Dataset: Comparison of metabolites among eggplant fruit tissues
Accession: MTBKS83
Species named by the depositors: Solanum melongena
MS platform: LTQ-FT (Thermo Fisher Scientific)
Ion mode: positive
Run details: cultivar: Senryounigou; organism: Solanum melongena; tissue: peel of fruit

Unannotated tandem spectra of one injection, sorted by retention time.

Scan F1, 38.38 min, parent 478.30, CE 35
+++ (over 25%): 337.37 / 460.24 | ++ (5 to 25%): 338.35 / 461.20 | + (up to 5%): 245.36 / 263.26 / 306.42 / 417.24

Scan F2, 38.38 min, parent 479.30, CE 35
+++ (over 25%): 337.30 / 460.27 | ++ (5 to 25%): 338.33 / 461.26 | + (up to 5%): 263.27 / 306.39 / 417.03

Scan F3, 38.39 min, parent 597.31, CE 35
+++ (over 25%): 337.36 | ++ (5 to 25%): 561.20 / 579.19 | + (up to 5%): 261.22 / 335.23

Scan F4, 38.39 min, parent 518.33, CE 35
+++ (over 25%): 184.05 / 500.37 | ++ (5 to 25%): 501.37 | + (up to 5%): 185.24 / 473.00

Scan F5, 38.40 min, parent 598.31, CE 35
+++ (over 25%): 337.33 | ++ (5 to 25%): 338.36 / 561.24 / 579.10 / 580.20 | + (up to 5%): 335.14 / 336.29 / 562.35

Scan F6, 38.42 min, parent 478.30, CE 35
+++ (over 25%): 337.37 / 460.22 | ++ (5 to 25%): 338.39 / 461.23 | + (up to 5%): 263.26 / 417.13

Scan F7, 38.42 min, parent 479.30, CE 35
+++ (over 25%): 337.37 / 460.21 | ++ (5 to 25%): 338.32 / 461.23 | + (up to 5%): 245.32 / 263.38 / 306.38 / 417.15 / 462.27

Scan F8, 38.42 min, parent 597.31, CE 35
+++ (over 25%): 337.31 | ++ (5 to 25%): 561.34 / 579.15 | + (up to 5%): 317.24 / 338.45

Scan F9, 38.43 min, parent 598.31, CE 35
+++ (over 25%): 337.30 | ++ (5 to 25%): 338.33 / 561.24 / 579.07 / 580.15 | + (up to 5%): 263.32 / 562.27

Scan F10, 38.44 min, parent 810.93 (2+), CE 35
+++ (over 25%): 680.08 / 736.65 | ++ (5 to 25%): 665.86 / 666.60 / 681.12 / 722.66 / 737.60 / 787.83 / 788.55 / 793.48 / 1065.52 / 1066.50 / 1164.60 / 1165.53 / 1166.62 / 1221.55 / 1222.56 | + (up to 5%): 308.29 / 439.34 / 456.20 / 671.16 / 723.64 / 727.80 / 728.66 / 794.51 / 994.49 / 1223.52

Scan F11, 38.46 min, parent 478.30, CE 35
+++ (over 25%): 337.30 / 460.24 | ++ (5 to 25%): 263.26 / 338.32 / 461.24 | + (up to 5%): 306.49 / 417.15

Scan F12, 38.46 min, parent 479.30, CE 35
+++ (over 25%): 337.33 / 460.23 | ++ (5 to 25%): 338.32 / 461.20 | + (up to 5%): 263.34 / 339.36 / 417.17

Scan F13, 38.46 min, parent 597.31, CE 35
+++ (over 25%): 337.41 | ++ (5 to 25%): 561.20 / 579.09 | + (up to 5%): 338.36

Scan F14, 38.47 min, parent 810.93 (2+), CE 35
+++ (over 25%): 679.77 / 680.50 / 736.61 | ++ (5 to 25%): 665.93 / 666.61 / 722.59 / 727.62 / 737.63 / 788.19 / 793.20 / 1065.59 / 1066.68 / 1164.60 / 1165.73 / 1221.56 | + (up to 5%): 308.42 / 456.17 / 671.01 / 723.59 / 780.19 / 788.99 / 794.06 / 994.48 / 995.61 / 1166.64 / 1222.67 / 1223.65

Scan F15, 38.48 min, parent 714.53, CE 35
+++ (over 25%): 573.48 / 574.55 / 696.45 | ++ (5 to 25%): 534.41 / 601.57 | + (up to 5%): 600.40 / 602.48 / 695.83

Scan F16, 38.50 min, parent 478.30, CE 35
+++ (over 25%): 337.33 / 460.24 | ++ (5 to 25%): 338.43 / 461.22 | + (up to 5%): 245.29 / 263.33 / 306.43 / 417.21

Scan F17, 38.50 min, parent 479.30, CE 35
+++ (over 25%): 337.32 / 460.19 | ++ (5 to 25%): 263.29 / 338.33 / 461.20 | + (up to 5%): 245.36 / 339.42 / 417.22

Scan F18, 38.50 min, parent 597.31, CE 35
+++ (over 25%): 337.28 / 579.15 | ++ (5 to 25%): 338.51 / 561.26 | + (up to 5%): 335.23

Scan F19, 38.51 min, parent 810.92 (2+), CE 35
+++ (over 25%): 680.10 / 736.64 | ++ (5 to 25%): 666.06 / 681.05 / 722.58 / 727.81 / 737.60 / 787.86 / 788.49 / 793.86 / 994.41 / 1065.50 / 1066.58 / 1164.62 / 1165.62 / 1221.53 / 1222.57 | + (up to 5%): 308.35 / 439.14 / 456.31 / 538.25 / 667.02 / 671.64 / 723.56 / 728.66 / 793.07 / 995.72 / 1067.66 / 1166.60

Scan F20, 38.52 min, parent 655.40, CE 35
+++ (over 25%): 313.17 / 331.11 / 475.50 / 605.21 / 608.36 / 637.23 | ++ (5 to 25%): 277.47 / 366.62 / 373.30 / 421.39 / 447.50 / 481.23 / 483.37 / 492.77 / 529.46 / 549.11 / 559.59 / 603.25 / 607.63 / 636.41 | + (up to 5%): 317.29 / 323.25 / 351.04 / 405.05 / 410.28 / 544.37

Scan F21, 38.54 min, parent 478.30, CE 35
+++ (over 25%): 337.31 / 460.23 | ++ (5 to 25%): 338.35 / 417.19 / 461.19 | + (up to 5%): 245.31 / 263.27

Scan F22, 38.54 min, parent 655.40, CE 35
+++ (over 25%): 313.54 / 331.16 | ++ (5 to 25%): 272.66 / 330.54 / 335.23 / 427.42 / 471.65 / 493.48 / 525.31 / 563.39 / 571.21 / 578.51 / 607.41 / 608.37 / 609.27 | + (up to 5%): 298.04 / 413.47 / 502.48 / 541.13 / 557.31 / 558.48 / 576.41 / 610.14 / 636.27 / 637.16

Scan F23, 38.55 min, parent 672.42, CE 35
+++ (over 25%): 313.32 / 331.11 | ++ (5 to 25%): 492.31 / 492.97 / 637.28 | + (up to 5%): 475.23

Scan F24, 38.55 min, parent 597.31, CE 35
+++ (over 25%): 337.39 | ++ (5 to 25%): 561.19 / 578.83 / 579.46 | + (up to 5%): 317.18 / 338.47

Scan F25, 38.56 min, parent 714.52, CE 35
+++ (over 25%): 573.41 / 574.45 / 696.36 | ++ (5 to 25%): 534.39 / 601.50 | + (up to 5%): 516.57 / 600.45 / 697.18

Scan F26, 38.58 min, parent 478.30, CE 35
+++ (over 25%): 337.29 / 338.36 / 460.19 | ++ (5 to 25%): 263.28 / 461.16 | + (up to 5%): 306.42 / 417.19

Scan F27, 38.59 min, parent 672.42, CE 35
+++ (over 25%): 313.35 / 331.09 / 492.86 | ++ (5 to 25%): 492.13 / 637.05 | + (up to 5%): 559.57

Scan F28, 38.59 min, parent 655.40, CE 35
+++ (over 25%): 313.44 / 331.04 / 608.44 / 609.30 | ++ (5 to 25%): 239.45 / 298.00 / 376.02 / 390.26 / 445.33 / 474.20 / 529.50 / 542.95 / 559.62 / 565.62 / 591.78 / 607.28 / 610.08 / 619.12 / 624.02 / 629.22 / 636.62 | + (up to 5%): 208.89 / 219.30 / 226.18 / 352.26 / 392.56 / 402.86 / 465.13 / 512.47 / 595.46 / 623.38 / 637.37

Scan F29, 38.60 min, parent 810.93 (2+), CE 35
+++ (over 25%): 680.11 / 736.63 | ++ (5 to 25%): 666.16 / 681.03 / 722.75 / 727.82 / 737.60 / 788.15 / 1065.56 / 1066.58 / 1164.57 / 1165.57 / 1221.69 / 1222.65 | + (up to 5%): 308.28 / 666.99 / 723.72 / 789.12 / 793.27 / 794.04 / 994.48 / 1166.65

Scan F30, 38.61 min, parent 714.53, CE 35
+++ (over 25%): 573.45 / 574.54 / 696.30 | ++ (5 to 25%): 534.41 / 601.51 | + (up to 5%): 516.52

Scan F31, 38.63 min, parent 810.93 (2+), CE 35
+++ (over 25%): 680.09 / 736.61 | ++ (5 to 25%): 665.82 / 666.58 / 681.01 / 722.61 / 727.62 / 737.63 / 788.20 / 793.23 / 793.98 / 1065.50 / 1164.59 / 1165.55 / 1221.57 / 1222.57 | + (up to 5%): 308.31 / 439.33 / 456.21 / 612.10 / 671.36 / 723.62 / 728.51 / 788.97 / 994.36 / 995.52 / 1066.49 / 1067.52 / 1166.60

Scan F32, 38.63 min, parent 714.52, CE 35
+++ (over 25%): 573.43 / 574.49 / 696.37 | ++ (5 to 25%): 534.40 / 601.44 | + (up to 5%): 516.51 / 600.64 / 602.47

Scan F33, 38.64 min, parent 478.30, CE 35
+++ (over 25%): 337.31 / 460.27 | ++ (5 to 25%): 338.27 / 461.37 | + (up to 5%): 263.23 / 350.29 / 417.04

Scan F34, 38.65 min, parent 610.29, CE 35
+++ (over 25%): 397.23 / 448.26 | ++ (5 to 25%): 195.12 / 236.23 / 365.23 / 368.21 / 398.22 / 436.22 / 449.29 / 577.35 / 578.36 | + (up to 5%): 174.16 / 348.17 / 366.23 / 395.35 / 399.32 / 437.23 / 450.32 / 592.35

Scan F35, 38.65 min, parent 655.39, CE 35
+++ (over 25%): 313.59 / 331.29 / 334.58 / 401.37 / 515.67 / 637.29 / 637.94 | ++ (5 to 25%): 195.01 / 335.68 / 361.29 / 414.30 / 423.35 / 523.36 / 543.18 / 561.51 / 608.27 / 609.31 / 623.40 / 626.44 / 636.41

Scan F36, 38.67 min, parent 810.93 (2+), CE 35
+++ (over 25%): 666.09 / 679.87 / 680.55 / 722.56 / 736.40 / 737.07 / 788.12 / 1164.53 | ++ (5 to 25%): 667.01 / 681.62 / 723.41 / 724.09 / 727.94 / 737.98 / 788.93 / 793.17 / 794.09 / 994.51 / 995.38 / 1065.54 / 1066.57 / 1165.58 / 1166.63 / 1221.55 / 1222.55 / 1223.55 | + (up to 5%): 308.20 / 421.27 / 538.44 / 555.30 / 671.53 / 713.59 / 795.25 / 993.74 / 1067.56 / 1136.62

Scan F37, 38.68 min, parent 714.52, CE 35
+++ (over 25%): 573.51 / 574.54 / 696.34 | ++ (5 to 25%): 534.35 / 601.51 | + (up to 5%): 552.07 / 600.77 / 602.49

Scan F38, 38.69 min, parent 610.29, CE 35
+++ (over 25%): 397.28 / 448.30 | ++ (5 to 25%): 195.21 / 236.24 / 365.20 / 366.30 / 368.32 / 398.31 / 436.24 / 449.40 / 577.34 / 578.35 | + (up to 5%): 174.11 / 192.26 / 336.31 / 369.37 / 395.36 / 399.29 / 413.37 / 437.28 / 450.32 / 591.28 / 592.35

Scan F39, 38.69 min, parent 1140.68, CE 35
+++ (over 25%): 1081.58 / 1082.68 / 1121.64 / 1122.67 | ++ (5 to 25%): 1083.68 / 1084.77 / 1123.65 | + (up to 5%): 811.15 / 1010.48 / 1011.75 / 1053.73 / 1111.76

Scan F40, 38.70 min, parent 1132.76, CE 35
+++ (over 25%): 1101.45 | ++ (5 to 25%): 1102.41 | + (up to 5%): 665.27 / 892.14 / 1043.74 / 1083.61
